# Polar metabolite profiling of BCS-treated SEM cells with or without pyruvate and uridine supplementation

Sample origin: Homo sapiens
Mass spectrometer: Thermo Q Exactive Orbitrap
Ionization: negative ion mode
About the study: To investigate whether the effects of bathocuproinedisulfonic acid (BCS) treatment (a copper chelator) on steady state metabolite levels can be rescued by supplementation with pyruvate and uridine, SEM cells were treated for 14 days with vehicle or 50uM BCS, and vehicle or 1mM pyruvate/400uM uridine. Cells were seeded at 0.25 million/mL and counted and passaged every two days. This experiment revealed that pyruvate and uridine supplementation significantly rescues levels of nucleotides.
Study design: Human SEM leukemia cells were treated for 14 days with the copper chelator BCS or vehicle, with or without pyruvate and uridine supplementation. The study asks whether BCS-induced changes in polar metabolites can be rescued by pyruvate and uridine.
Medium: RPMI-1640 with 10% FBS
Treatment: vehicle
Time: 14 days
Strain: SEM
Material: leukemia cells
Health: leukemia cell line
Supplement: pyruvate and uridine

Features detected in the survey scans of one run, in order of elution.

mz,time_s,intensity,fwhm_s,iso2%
350.975,441,1.4e6,3,-
362.993,441,1.2e6,3,-
91.022,441,1.2e6,6,-
586.992,441,1.0e6,3,7
143.108,441,8.9e5,144,-
275.979,441,6.8e5,9,-
228.012,441,6.3e5,3,-
330.046,441,6.3e5,3,-
260.993,441,6.0e5,3,-
122.991,441,5.9e5,6,-
332.062,441,5.4e5,3,-
110.991,441,4.2e5,6,-
276.987,441,3.2e5,3,-
302.052,441,2.9e5,3,-
321.985,441,2.7e5,4,-
261.980,441,2.5e5,3,-
164.989,441,2.5e5,19,-
407.027,441,2.1e5,4,-
426.937,441,2.0e5,4,-
228.996,441,1.8e5,9,-
243.031,441,1.7e5,7,-
375.038,441,1.6e5,3,-
217.016,441,1.4e5,19,-
245.015,441,1.4e5,2,-
352.970,441,1.2e5,4,-
416.947,441,1.2e5,3,-
398.958,441,1.1e5,4,-
608.974,441,1.0e5,4,-
174.041,441,9.8e4,9,-
274.057,441,9.2e4,4,-
137.104,441,8.6e4,9,-
277.943,441,8.5e4,3,-
190.949,441,8.5e4,9,-
197.913,441,6.9e4,38,-
584.976,441,6.5e4,3,-
120.070,443,9.0e5,13,-
379.978,443,3.5e5,26,-
157.051,443,7.8e4,44,-
380.986,444,1.6e6,24,8
105.019,444,1.3e6,6,-
461.074,444,6.1e5,18,5
124.022,444,4.3e5,59,-
182.995,444,3.8e5,24,-
410.046,444,2.4e5,48,-
183.987,444,2.3e5,22,-
460.077,444,1.8e5,14,-
215.020,444,1.5e5,6,-
182.999,444,1.1e5,29,-
129.030,444,9.1e4,44,-
418.043,444,8.3e4,13,-
277.994,444,7.1e4,9,-
115.076,446,7.1e5,83,-
171.030,446,6.8e5,23,-
185.112,446,1.2e5,44,-
113.024,446,1.1e5,45,-
249.149,446,9.4e4,51,-
100.987,446,7.9e4,32,-
199.097,446,7.4e4,22,-
350.020,446,7.4e4,11,-
158.003,446,7.0e4,9,-
260.992,447,4.9e5,3,-
586.992,447,4.6e5,3,-
297.047,447,3.5e5,51,-
276.987,447,2.2e5,3,-
371.066,447,1.1e5,44,-
350.975,447,1.3e6,3,-
790.941,447,1.3e6,6,-
157.123,447,1.0e6,148,-
362.993,447,7.5e5,3,-
275.013,447,6.9e5,3,-
122.991,447,6.4e5,6,-
275.979,447,4.2e5,3,-
332.062,447,4.2e5,3,-
171.139,447,4.1e5,142,-
228.012,447,3.5e5,3,-
330.047,447,3.3e5,3,-
106.996,447,2.2e5,45,-
323.043,447,2.1e5,11,-
302.052,447,1.8e5,3,-
321.985,447,1.8e5,3,-
426.937,447,1.8e5,3,-
625.950,447,1.7e5,3,-
304.036,447,1.4e5,9,-
416.947,447,1.3e5,3,-
151.061,447,1.2e5,12,-
352.970,447,1.2e5,4,-
198.986,447,1.1e5,32,-
394.763,447,9.7e4,3,-
118.041,447,9.0e4,36,-
131.071,447,8.8e4,26,-
375.074,447,7.7e4,9,-
166.040,447,7.5e4,36,-
134.046,447,7.5e4,7,-
411.047,447,7.0e4,48,-
479.084,448,3.7e5,15,4
478.089,448,8.0e4,17,-
218.030,449,6.5e5,38,-
127.999,449,4.2e5,36,-
305.032,449,4.2e5,12,-
88.004,449,3.8e5,12,-
